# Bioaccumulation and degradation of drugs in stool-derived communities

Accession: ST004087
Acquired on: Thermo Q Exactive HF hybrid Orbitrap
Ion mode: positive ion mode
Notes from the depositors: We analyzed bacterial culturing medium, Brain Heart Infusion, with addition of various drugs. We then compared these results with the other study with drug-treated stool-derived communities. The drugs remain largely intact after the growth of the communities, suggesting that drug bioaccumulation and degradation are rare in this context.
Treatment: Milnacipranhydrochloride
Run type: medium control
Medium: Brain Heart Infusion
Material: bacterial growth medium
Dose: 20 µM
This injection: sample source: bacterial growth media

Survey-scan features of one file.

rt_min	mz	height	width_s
0.72	342.075	7.1e5	4
0.72	191.139	6.3e5	2
0.72	163.087	5.8e5	6
0.72	282.145	5.7e5	3
0.72	368.903	5.1e5	2
0.72	229.012	4.6e5	2
0.72	195.123	3.7e5	7
0.73	122.097	3.2e6	4
0.73	198.113	1.1e6	8
0.73	309.156	1.0e6	6
0.73	108.001	4.3e5	2
0.74	132.066	8.6e5	3
0.74	288.134	8.2e5	6
0.74	331.138	3.5e5	2
0.74	156.066	3.4e6	3
0.74	174.076	2.2e6	3
0.74	196.058	6.8e5	3
0.74	125.079	3.7e5	4
0.75	439.132	6.1e5	3
0.76	88.112	3.8e6	8
0.76	184.986	3.6e6	17
0.76	113.964	1.8e6	21
0.76	159.113	1.3e6	6
0.76	70.066	6.8e5	11
0.77	110.020	4.5e6	24
0.77	79.035	2.8e6	5
0.77	291.155	1.4e6	6
0.77	328.916	1.2e6	9
0.77	296.135	8.7e5	6
0.77	247.108	7.6e5	4
0.77	345.079	3.7e5	3
0.77	169.076	4.5e6	4
0.77	227.154	3.9e6	6
0.77	158.081	2.2e6	5
0.77	359.265	7.7e5	3
0.77	261.145	7.6e5	8
0.77	252.123	7.6e5	5
0.77	358.057	6.8e5	4
0.77	269.113	5.3e5	5
0.77	112.018	4.4e5	3
0.77	226.012	4.1e5	9
0.77	376.059	3.9e5	4
0.77	473.117	3.6e5	5
0.78	205.170	4.2e6	6
0.78	176.092	2.4e6	3
0.78	186.981	1.4e6	19
0.78	79.036	1.1e6	4
0.78	317.030	8.6e5	5
0.78	287.889	6.0e5	9
0.78	141.983	4.9e5	15
0.78	227.995	4.2e5	2
0.78	111.056	3.9e5	5
0.79	98.512	3.3e6	25
0.79	138.995	2.8e6	14
0.79	257.150	2.0e6	5
0.79	180.102	1.1e6	4
0.79	255.134	1.1e6	7
0.79	235.108	7.4e5	6
0.79	291.134	7.2e5	7
0.79	89.507	6.6e5	8
0.79	130.159	5.6e5	8
0.79	95.061	5.6e5	8
0.79	171.113	5.5e5	6
0.79	335.033	4.6e5	7
0.79	110.065	2.1e6	4
0.79	238.107	9.9e5	6
0.79	210.113	8.3e5	6
0.79	224.012	7.2e5	14
0.79	425.972	5.3e5	7
0.79	246.134	5.2e5	9
0.79	110.522	4.4e5	12
0.79	236.053	3.8e5	4
0.79	198.074	3.8e5	2
0.79	455.287	3.6e5	14
0.80	185.097	4.2e6	5
0.80	197.092	1.8e6	3
0.80	168.113	1.6e6	4
0.80	437.117	1.5e6	3
0.80	336.190	1.2e6	4
0.80	441.271	1.2e6	4
0.80	321.070	1.1e6	4
0.80	280.043	9.3e5	4
0.80	234.134	8.2e5	3
0.80	327.155	7.1e5	6
0.80	153.102	4.8e5	8
0.80	252.134	4.3e5	9
0.80	478.143	3.6e5	2
0.80	123.097	3.6e5	4
0.80	319.140	3.6e5	3
0.81	211.127	1.1e6	6
0.81	493.266	9.8e5	5
0.81	423.103	9.4e5	4
0.81	279.133	6.6e5	9
0.81	194.104	6.1e5	5
0.81	396.213	5.4e5	4
0.81	178.086	3.8e5	5
0.81	130.086	2.0e6	6
0.81	159.969	1.8e6	16
0.81	200.085	5.0e5	3
0.81	175.119	4.8e5	12
0.81	327.134	4.4e5	4
0.81	268.129	3.8e5	4
0.81	464.128	3.8e5	2
0.82	271.165	1.6e6	8
0.82	257.165	1.4e6	8
0.82	129.066	9.9e5	4
0.82	200.996	9.2e5	15
0.82	267.132	7.1e5	4
0.82	270.181	4.5e5	8
0.82	359.181	3.6e5	4
0.82	287.160	3.5e5	16
0.83	344.218	3.2e6	8
0.83	197.111	2.3e6	6
0.83	245.150	1.9e6	6
0.83	116.144	1.8e6	15
0.83	299.033	1.7e6	5
0.83	266.165	1.6e6	6
0.83	277.140	1.5e6	5
0.83	97.969	1.0e6	16
0.83	113.035	9.7e5	4
0.83	192.077	6.8e5	5
0.83	328.177	6.7e5	4
0.83	181.988	6.5e5	14
0.83	366.200	6.4e5	5
0.83	305.113	5.9e5	7
0.83	140.996	5.5e5	15
0.83	294.054	5.4e5	5
0.83	249.006	5.0e5	3
0.83	152.143	4.2e5	6
0.83	237.135	3.6e5	7
0.83	274.274	3.5e5	7
0.83	515.286	3.5e5	7
0.83	115.087	1.7e6	5
0.83	340.059	9.3e5	5
0.83	187.108	7.9e5	4
0.83	143.082	7.5e5	6
0.84	180.990	1.8e6	15
0.84	192.069	1.1e6	6
0.84	480.155	9.2e5	3
0.84	179.079	4.6e5	4
0.84	241.118	4.5e5	13
0.85	255.171	7.2e5	5
0.85	128.107	3.9e5	11
0.85	172.097	1.5e6	9
0.85	268.166	1.4e6	7
0.85	328.059	1.2e6	7
0.85	105.070	9.2e5	7
0.85	280.038	8.3e5	4
0.85	223.181	5.9e5	10
0.85	252.084	4.8e5	4
0.85	369.086	4.4e5	7
0.86	99.056	3.3e6	5
0.86	323.080	1.8e6	6
0.86	252.150	1.4e6	6
0.86	285.017	1.3e6	4
0.86	477.244	1.2e6	3
0.86	266.090	1.2e6	4
0.86	398.022	1.1e6	6
0.86	326.043	1.1e6	4
0.86	509.181	1.1e6	4
0.86	466.140	9.3e5	4
0.86	209.129	8.8e5	6
0.86	113.108	6.9e5	7
0.86	337.140	5.4e5	5
0.86	239.103	4.2e5	6
0.86	467.287	3.7e5	8
0.87	136.062	4.8e6	6
0.87	245.096	1.2e6	3
0.87	152.071	1.1e6	7
0.87	74.523	1.1e6	6
0.87	177.139	1.0e6	11
0.87	455.262	9.8e5	4
0.87	233.103	8.6e5	5
0.87	214.127	8.0e5	10
0.87	284.101	7.1e5	6
0.87	74.525	6.9e5	6
0.87	481.138	6.1e5	4
0.87	139.087	4.6e5	5
0.87	288.192	3.8e5	7
0.87	324.094	3.6e5	4
0.87	524.181	1.3e6	5
0.87	141.102	9.1e5	6
0.87	127.050	6.7e5	5
0.87	171.076	4.0e5	5
0.88	274.119	7.7e5	6
0.88	79.035	5.7e5	7
0.88	141.066	3.6e5	11
0.89	470.261	1.5e6	5
0.89	539.239	8.3e5	3
0.89	491.259	5.3e5	5
0.89	183.077	4.3e5	5
0.89	179.045	3.9e5	4
0.89	216.077	3.6e5	7
0.90	114.055	3.4e6	4
0.90	243.148	3.4e6	8
0.90	170.081	1.9e6	7
0.90	469.278	5.7e5	5
0.91	183.095	3.0e6	6
0.91	154.159	6.3e5	9
0.91	539.180	5.7e5	4
